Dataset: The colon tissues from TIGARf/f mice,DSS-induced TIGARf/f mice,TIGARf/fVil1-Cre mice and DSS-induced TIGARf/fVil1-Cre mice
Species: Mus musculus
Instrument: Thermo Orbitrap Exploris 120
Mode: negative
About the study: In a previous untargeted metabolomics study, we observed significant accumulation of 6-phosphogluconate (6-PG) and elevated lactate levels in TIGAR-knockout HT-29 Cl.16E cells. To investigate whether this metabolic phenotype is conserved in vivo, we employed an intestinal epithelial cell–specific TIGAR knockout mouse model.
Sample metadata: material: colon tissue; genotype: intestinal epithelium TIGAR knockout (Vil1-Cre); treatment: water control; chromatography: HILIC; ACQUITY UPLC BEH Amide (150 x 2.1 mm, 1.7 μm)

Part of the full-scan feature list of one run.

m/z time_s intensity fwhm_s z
194.9887 363 1.6e5 4 -
306.0176 363 1.4e5 3 -
173.0568 364 8.5e5 2 -
242.0433 364 7.3e5 3 -
1014.0297 364 6.8e5 3 -
1002.5506 364 6.2e5 3 -
891.0251 364 6.1e5 3 -
463.0121 364 4.5e5 5 -
362.9810 364 4.4e5 5 -
127.9966 364 4.2e5 3 -
990.0220 364 4.1e5 2 2
838.0418 364 4.0e5 2 -
904.0090 364 3.8e5 4 -
891.5262 364 3.1e5 2 -
97.6723 364 2.8e5 3 -
106.7840 364 2.6e5 2 -
452.0136 364 2.0e5 3 -
209.0043 364 7.5e5 4 -
1043.5523 364 5.8e5 3 2
850.0236 364 3.7e5 3 2
201.0711 364 3.1e5 3 -
545.0146 364 3.1e5 5 -
949.0216 364 3.0e5 3 -
82.0037 364 2.8e5 4 -
485.0026 364 9.8e5 5 -
552.0078 364 3.2e5 3 -
932.5285 364 3.1e5 3 -
800.0148 364 2.2e5 3 -
203.0741 364 2.2e5 4 -
472.0037 364 6.4e5 6 -
427.0184 364 5.1e5 5 -
196.9943 364 3.7e5 3 -
320.9973 364 3.4e5 7 -
608.9907 364 3.3e5 4 -
93.0207 364 3.2e5 19 -
574.9931 365 6.7e5 5 -
509.0213 365 6.6e5 5 -
492.9902 365 5.2e5 5 -
345.0151 365 4.9e5 5 -
280.9787 365 3.1e5 6 -
